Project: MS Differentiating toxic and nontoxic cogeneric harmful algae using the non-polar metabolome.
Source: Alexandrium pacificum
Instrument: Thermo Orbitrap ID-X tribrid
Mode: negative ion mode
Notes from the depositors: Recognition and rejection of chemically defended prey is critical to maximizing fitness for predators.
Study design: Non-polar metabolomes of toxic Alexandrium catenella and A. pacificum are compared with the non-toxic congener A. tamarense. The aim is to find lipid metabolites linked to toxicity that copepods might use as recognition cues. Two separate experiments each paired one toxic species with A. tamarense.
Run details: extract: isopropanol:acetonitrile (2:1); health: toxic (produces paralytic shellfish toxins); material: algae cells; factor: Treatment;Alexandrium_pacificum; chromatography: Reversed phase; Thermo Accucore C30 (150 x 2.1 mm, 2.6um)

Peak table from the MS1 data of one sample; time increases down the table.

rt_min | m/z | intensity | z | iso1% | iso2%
4.42 | 728.547 | 1.6e5 | - | - | -
4.42 | 607.530 | 1.5e5 | - | - | -
4.42 | 766.505 | 1.4e5 | - | - | -
4.42 | 1198.875 | 1.4e5 | - | - | -
4.42 | 765.563 | 1.2e5 | - | - | -
4.42 | 1099.664 | 3.5e5 | 1 | 57 | -
4.42 | 770.480 | 2.4e5 | 1 | 46 | -
4.42 | 703.552 | 2.2e5 | - | - | -
4.42 | 1347.959 | 1.7e5 | 1 | 121 | 57
4.42 | 784.496 | 1.3e5 | - | - | -
4.42 | 734.499 | 1.2e5 | - | - | -
4.43 | 1185.993 | 4.7e5 | 1 | 82 | 40
4.43 | 1286.032 | 3.5e5 | 1 | 91 | -
4.43 | 772.522 | 3.3e5 | 1 | 29 | -
4.43 | 535.474 | 2.5e5 | 1 | 44 | -
4.43 | 659.505 | 2.4e5 | - | - | -
4.43 | 1118.934 | 2.3e5 | 1 | 58 | 37
4.43 | 642.490 | 1.9e5 | - | - | -
4.43 | 537.490 | 1.6e5 | - | - | -
4.43 | 614.498 | 1.4e5 | - | - | -
4.43 | 882.683 | 1.4e5 | - | - | -
4.43 | 997.519 | 1.3e5 | 1 | 57 | -
4.43 | 1139.033 | 1.3e5 | - | - | -
4.43 | 1068.955 | 1.1e5 | - | - | -
4.43 | 616.492 | 1.1e5 | - | - | -
4.44 | 552.465 | 2.7e5 | - | - | -
4.44 | 1204.953 | 1.1e5 | - | - | -
4.45 | 746.488 | 3.8e5 | 1 | 67 | -
4.45 | 915.545 | 2.7e5 | 1 | 60 | -
4.45 | 1184.996 | 1.9e5 | - | - | -
4.45 | 1267.056 | 1.9e5 | 1 | 80 | -
4.45 | 786.529 | 1.8e5 | 1 | 63 | -
4.46 | 754.493 | 2.0e5 | - | - | -
4.46 | 1288.038 | 1.6e5 | - | - | -
4.46 | 775.682 | 1.3e5 | - | - | -
4.47 | 1213.984 | 4.9e5 | 1 | 71 | -
4.47 | 1337.026 | 4.4e5 | 1 | 99 | 42
4.47 | 689.547 | 3.1e5 | 1 | 41 | -
4.47 | 689.511 | 2.8e5 | 1 | 39 | -
4.47 | 731.522 | 2.8e5 | 1 | 40 | 24
4.47 | 688.425 | 2.5e5 | - | - | -
4.47 | 630.487 | 2.5e5 | - | - | -
4.47 | 1007.612 | 2.1e5 | 1 | 57 | -
4.47 | 815.506 | 1.7e5 | - | - | -
4.47 | 168.836 | 1.5e5 | - | - | -
4.47 | 172.830 | 1.4e5 | - | - | -
4.48 | 798.537 | 6.8e5 | 1 | 43 | -
4.48 | 837.529 | 4.0e5 | 1 | 40 | -
4.48 | 841.522 | 3.9e5 | - | - | -
4.48 | 1125.679 | 2.3e5 | 1 | 64 | -
4.48 | 549.359 | 2.2e5 | - | - | -
4.48 | 706.435 | 1.6e5 | - | - | -
4.48 | 755.531 | 1.4e5 | - | - | -
4.48 | 850.567 | 1.2e5 | - | - | -
4.49 | 485.274 | 3.7e5 | - | - | -
4.49 | 903.636 | 2.7e5 | 1 | 76 | -
4.49 | 523.359 | 2.7e5 | - | - | -
4.49 | 1103.729 | 2.3e5 | 1 | 45 | -
4.49 | 728.514 | 2.2e5 | - | - | -
4.49 | 967.634 | 2.1e5 | 1 | 56 | -
4.49 | 769.547 | 1.9e5 | 1 | 46 | -
4.49 | 635.561 | 1.4e5 | 1 | 62 | -
4.49 | 1293.070 | 1.3e5 | 1 | 100 | -
4.49 | 939.600 | 1.3e5 | - | - | -
4.49 | 843.671 | 1.2e5 | - | - | -
4.49 | 864.549 | 1.1e5 | - | - | -
4.50 | 963.585 | 3.5e5 | 1 | 62 | -
4.50 | 765.483 | 2.8e5 | - | - | -
4.50 | 928.835 | 2.6e5 | - | - | -
4.50 | 531.351 | 2.4e5 | - | - | -
4.50 | 479.352 | 2.3e5 | - | - | -
4.50 | 793.514 | 2.1e5 | - | - | -
4.50 | 504.355 | 2.0e5 | - | - | -
4.50 | 576.476 | 2.0e5 | - | - | -
4.50 | 664.516 | 1.7e5 | - | - | -
4.50 | 744.519 | 1.6e5 | - | - | -
4.50 | 761.667 | 1.2e5 | 1 | 76 | -
4.50 | 653.478 | 1.1e5 | - | - | -
4.50 | 679.553 | 1.1e5 | - | - | -
4.50 | 842.660 | 1.1e5 | - | - | -
4.51 | 691.563 | 6.7e5 | 1 | 50 | 18
4.51 | 649.614 | 6.0e5 | 1 | 38 | 11
4.51 | 771.451 | 3.4e5 | 1 | 56 | -
4.51 | 705.531 | 2.6e5 | - | - | -
4.51 | 173.435 | 2.5e5 | - | - | -
4.51 | 522.363 | 1.8e5 | - | - | -
4.51 | 791.677 | 1.6e5 | 1 | 70 | -
4.51 | 751.646 | 1.6e5 | - | - | -
4.51 | 705.603 | 1.3e5 | - | - | -
4.51 | 701.552 | 1.2e5 | - | - | -
4.51 | 779.535 | 1.1e5 | - | - | -
4.51 | 632.489 | 1.1e5 | - | - | -
4.51 | 510.462 | 1.1e5 | - | - | -
4.51 | 835.704 | 1.1e5 | - | - | -
4.52 | 631.458 | 4.7e5 | - | - | -
4.52 | 735.651 | 3.0e5 | 1 | 54 | -
4.52 | 739.516 | 2.5e5 | - | - | -
4.52 | 523.474 | 2.2e5 | 1 | 54 | -
4.52 | 621.429 | 1.9e5 | - | - | -
4.52 | 763.682 | 1.8e5 | 1 | 70 | -
